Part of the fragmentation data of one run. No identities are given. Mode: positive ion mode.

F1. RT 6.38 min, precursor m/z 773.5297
184.073 [653] | 185.077 [76] | 195.002 [71] |
579.536 [115] | 580.539 [932] | 718.578 [34] |
719.591 [42] | 746.571 [1000] | 752.563 [84]

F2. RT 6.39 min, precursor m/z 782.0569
184.073 [465] | 580.540 [76] | 746.575 [113] |
773.508 [57] | 773.591 [1000]

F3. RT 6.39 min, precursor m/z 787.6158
184.073 [535] | 185.076 [169] | 186.077 [113] |
773.586 [302] | 782.571 [1000]

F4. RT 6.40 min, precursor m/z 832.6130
184.073 [486] | 782.570 [92] | 787.597 [1000]

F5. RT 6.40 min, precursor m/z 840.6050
655.566 [1000] | 832.585 [172]

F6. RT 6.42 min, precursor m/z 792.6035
184.073 [320] | 607.559 [36] | 651.534 [280] |
734.570 [1000] | 772.586 [57] | 788.542 [89]

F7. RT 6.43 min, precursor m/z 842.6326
184.074 [96] | 605.552 [1000] | 651.538 [73] |
653.545 [155] | 655.567 [62] | 656.566 [94] |
657.574 [626] | 701.551 [388] | 734.572 [176] |
735.578 [64] | 736.576 [456] | 777.575 [47] |
784.586 [56] | 792.593 [235] | 794.594 [832]

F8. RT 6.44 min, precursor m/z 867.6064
605.550 [171] | 655.569 [53] | 656.571 [79] |
657.573 [420] | 682.583 [48] | 701.547 [282] |
725.553 [52] | 726.555 [1000] | 734.572 [43] |
736.579 [99] | 784.589 [30] | 792.586 [55] |
794.595 [193] | 842.575 [621]

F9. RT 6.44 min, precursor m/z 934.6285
184.073 [157] | 605.550 [10] | 657.572 [28] |
682.586 [10] | 701.560 [19] | 725.553 [13] |
726.556 [227] | 736.581 [7] | 794.596 [15] |
842.579 [44] | 867.577 [221] | 934.636 [1000]

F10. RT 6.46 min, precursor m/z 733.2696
184.073 [1000] | 185.076 [144] | 186.078 [55] |
731.609 [331]

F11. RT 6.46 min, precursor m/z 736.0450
124.999 [54] | 184.073 [1000] | 185.075 [301] |
186.077 [51] | 733.229 [31] | 733.615 [135]

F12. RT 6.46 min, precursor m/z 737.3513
184.073 [1000] | 185.076 [375] | 186.078 [250] |
187.080 [37] | 735.227 [41] | 735.578 [214]

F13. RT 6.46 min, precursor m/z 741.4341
184.074 [364] | 185.076 [157] | 186.078 [127] |
737.582 [1000]

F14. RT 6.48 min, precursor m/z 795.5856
551.505 [39] | 573.483 [79] | 579.534 [1000] |
606.554 [42] | 697.476 [127] | 737.583 [31] |
756.554 [593] | 778.561 [153] | 795.590 [124]

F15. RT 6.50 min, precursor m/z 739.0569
184.073 [353] | 185.075 [68] | 732.609 [1000]

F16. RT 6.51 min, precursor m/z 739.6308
184.073 [219] | 185.075 [128] | 186.077 [146] |
187.079 [39] | 732.608 [1000]

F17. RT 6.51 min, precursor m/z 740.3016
184.073 [231] | 185.076 [129] | 186.077 [185] |
187.079 [69] | 313.276 [49] | 551.495 [38] |
599.506 [346] | 732.610 [1000] | 738.582 [299]

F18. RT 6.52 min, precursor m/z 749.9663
184.074 [42] | 266.284 [38] | 267.287 [34] |
279.267 [35] | 280.270 [35] | 364.261 [376] |
365.265 [374] | 366.268 [116] | 385.274 [625] |
386.277 [1000] | 387.281 [392] | 509.285 [69] |
601.520 [265] | 607.511 [36] | 608.512 [217] |
609.521 [785] | 732.527 [41] | 742.564 [317]

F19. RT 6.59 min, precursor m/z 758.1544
184.074 [1000] | 185.076 [62] | 609.527 [195] |
750.543 [143]

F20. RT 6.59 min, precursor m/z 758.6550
184.074 [1000] | 185.077 [132] | 609.527 [71] |
750.547 [57]

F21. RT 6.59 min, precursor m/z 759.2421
184.073 [1000] | 185.076 [152] | 740.613 [36] |
757.622 [415]

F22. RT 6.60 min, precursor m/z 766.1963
125.001 [34] | 184.074 [795] | 185.077 [288] |
186.078 [135] | 625.521 [323] | 762.597 [1000]

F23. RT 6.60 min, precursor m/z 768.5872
184.073 [267] | 185.078 [21] | 341.307 [43] |
579.537 [37] | 581.543 [29] | 625.521 [486] |
627.535 [603] | 760.587 [143] | 762.594 [525] |
766.545 [459] | 768.577 [1000]

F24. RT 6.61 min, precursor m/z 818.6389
184.074 [265] | 651.534 [35] | 760.588 [397] |
774.543 [97] | 792.569 [42] | 810.605 [1000] |
818.639 [90]

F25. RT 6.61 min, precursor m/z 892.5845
184.073 [189] | 751.563 [124] | 760.587 [398] |
774.541 [34] | 810.604 [457] | 818.634 [86] |
834.602 [1000]

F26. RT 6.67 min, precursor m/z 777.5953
337.274 [344] | 364.262 [142] | 551.504 [73] |
559.506 [105] | 635.541 [69] | 636.544 [1000] |
692.524 [38] | 700.529 [548]

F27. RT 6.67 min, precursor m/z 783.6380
184.072 [49] | 337.274 [42] | 635.537 [63] |
636.544 [1000] | 700.526 [204] | 724.499 [32] |
777.563 [939]

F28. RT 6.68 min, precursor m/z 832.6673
184.072 [421] | 786.596 [1000]

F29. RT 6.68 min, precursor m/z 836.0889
125.000 [59] | 184.073 [1000] | 185.076 [305] |
186.077 [82] | 651.535 [54] | 786.605 [89] |
832.588 [52] | 832.935 [38] | 833.937 [56]

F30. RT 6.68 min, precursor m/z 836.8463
125.000 [46] | 184.073 [1000] | 185.075 [396] |
186.077 [176] | 651.534 [63] | 833.942 [115]

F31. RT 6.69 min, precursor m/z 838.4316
184.073 [1000] | 185.076 [390] | 186.078 [305] |
187.080 [56] | 652.536 [52] | 653.545 [315] |
835.946 [53]

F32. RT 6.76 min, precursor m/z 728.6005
184.073 [338] | 264.269 [54] | 548.540 [74] |
577.521 [1000] | 710.596 [159] | 718.576 [350]

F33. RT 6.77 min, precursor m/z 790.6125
184.073 [561] | 185.076 [108] | 605.553 [37] |
787.606 [1000] | 790.616 [214]

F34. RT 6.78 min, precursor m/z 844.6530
184.073 [397] | 651.534 [572] | 703.564 [62] |
786.603 [885] | 810.604 [1000] | 820.592 [765]

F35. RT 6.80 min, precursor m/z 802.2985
184.072 [266] | 383.259 [41] | 385.272 [38] |
762.578 [334] | 774.526 [37] | 774.599 [1000]

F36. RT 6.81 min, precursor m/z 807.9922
184.072 [119] | 652.545 [37] | 653.538 [51] |
762.585 [273] | 774.599 [1000] | 802.585 [32]

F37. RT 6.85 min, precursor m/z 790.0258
184.074 [510] | 603.536 [703] | 605.548 [72] |
649.521 [53] | 734.571 [34] | 744.591 [1000]

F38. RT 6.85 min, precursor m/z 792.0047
341.306 [79] | 354.280 [55] | 385.275 [49] |
649.464 [52] | 651.535 [1000] | 652.607 [69] |
653.009 [98] | 653.211 [100] | 653.402 [89] |
653.593 [73] | 653.810 [40] | 790.031 [37]

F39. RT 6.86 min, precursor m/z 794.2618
651.536 [290] | 652.540 [419] | 653.541 [1000]

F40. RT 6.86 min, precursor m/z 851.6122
627.534 [102] | 651.532 [126] | 652.539 [223] |
653.544 [1000] | 793.555 [51] | 794.558 [164] |
851.618 [237]

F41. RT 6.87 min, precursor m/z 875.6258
184.073 [36] | 225.099 [35] | 341.305 [33] |
627.539 [302] | 651.533 [1000] | 652.540 [271] |
653.540 [688] | 744.579 [39] | 774.543 [76] |
792.556 [52] | 793.561 [166] | 794.567 [100] |
851.617 [709] | 875.626 [271]

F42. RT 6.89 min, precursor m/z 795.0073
184.072 [37] | 385.275 [217] | 652.538 [132] |
653.546 [590] | 654.550 [1000] | 695.505 [34] |
713.517 [45] | 730.541 [287]

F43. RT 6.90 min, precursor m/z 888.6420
184.072 [202] | 677.551 [900] | 760.590 [105] |
818.588 [1000] | 888.647 [685]

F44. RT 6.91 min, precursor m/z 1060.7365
184.072 [139] | 677.551 [299] | 760.587 [46] |
818.582 [469] | 888.507 [50] | 888.645 [1000] |
1060.737 [691]

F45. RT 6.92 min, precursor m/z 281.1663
121.029 [60] | 122.029 [42] | 123.033 [47] |
149.023 [547] | 150.026 [798] | 151.028 [1000] |
206.089 [36] | 207.089 [52]

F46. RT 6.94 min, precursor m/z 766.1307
359.260 [195] | 361.274 [56] | 387.291 [32] |
390.277 [59] | 392.294 [119] | 546.526 [94] |
609.523 [108] | 625.523 [48] | 627.534 [268] |
707.500 [179] | 750.547 [1000]

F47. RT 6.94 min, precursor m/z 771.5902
184.073 [70] | 341.305 [234] | 627.536 [1000] |
628.539 [104] | 629.542 [84] | 630.546 [478]

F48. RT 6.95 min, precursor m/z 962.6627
184.073 [236] | 790.533 [97] | 862.635 [1000] |
962.666 [904]

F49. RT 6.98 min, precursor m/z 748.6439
184.073 [712] | 185.076 [112] | 186.077 [48] |
385.274 [45] | 605.543 [32] | 746.606 [1000]

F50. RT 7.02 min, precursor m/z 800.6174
184.073 [697] | 741.484 [79] | 741.628 [41] |
759.638 [722] | 800.608 [1000]

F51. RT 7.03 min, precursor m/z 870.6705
184.073 [163] | 631.564 [31] | 760.577 [513] |
812.613 [1000] | 816.641 [937]

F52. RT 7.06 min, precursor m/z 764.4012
125.000 [40] | 184.073 [1000] | 185.076 [383] |
186.078 [204] | 579.536 [40] | 762.171 [86] |
762.601 [60]

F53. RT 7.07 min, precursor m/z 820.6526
184.074 [134] | 725.513 [39] | 762.602 [1000] |
784.586 [171] | 820.645 [304]

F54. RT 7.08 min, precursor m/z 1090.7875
184.074 [127] | 679.567 [20] | 762.602 [657] |
820.637 [163] | 1090.786 [1000]

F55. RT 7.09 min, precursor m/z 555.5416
253.268 [34] | 264.267 [189] | 265.271 [401] |
266.274 [282] | 267.279 [94] | 283.281 [46] |
284.283 [45] | 507.524 [31] | 519.523 [93] |
535.525 [94] | 537.535 [1000] | 555.540 [266]

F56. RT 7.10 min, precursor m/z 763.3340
125.000 [64] | 184.073 [1000] | 184.856 [36] |
184.961 [49] | 185.075 [328] | 525.375 [33] |
760.621 [94] | 761.172 [146]

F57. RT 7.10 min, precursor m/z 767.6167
125.000 [34] | 184.074 [783] | 185.076 [199] |
763.607 [1000] | 767.613 [229]

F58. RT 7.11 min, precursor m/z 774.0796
184.073 [317] | 185.077 [54] | 186.079 [39] |
633.562 [32] | 762.608 [110] | 763.604 [1000] |
767.547 [41] | 767.612 [680]

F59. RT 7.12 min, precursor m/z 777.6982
294.316 [51] | 295.319 [34] | 307.301 [66] |
308.304 [46] | 385.274 [1000] | 386.277 [903] |
392.293 [642] | 393.296 [499] | 508.283 [70] |
509.286 [104] | 635.541 [62] | 636.544 [581] |
759.554 [100] | 775.086 [41]

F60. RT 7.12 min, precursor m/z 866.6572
184.073 [93] | 294.318 [88] | 295.320 [74] |
307.301 [71] | 308.305 [56] | 385.275 [850] |
386.279 [1000] | 392.294 [365] | 393.297 [304] |
636.544 [278] | 759.555 [47] | 777.562 [614] |
810.609 [78] | 866.658 [561]

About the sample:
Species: Mus musculus
Time: 1 year old
Sex: male
Material: retinal tissue
Method: QTOF positive mode
Genotype: ABCA1/ABCG1 double knockout, RPE specific (Tyrosinase Cre)
Data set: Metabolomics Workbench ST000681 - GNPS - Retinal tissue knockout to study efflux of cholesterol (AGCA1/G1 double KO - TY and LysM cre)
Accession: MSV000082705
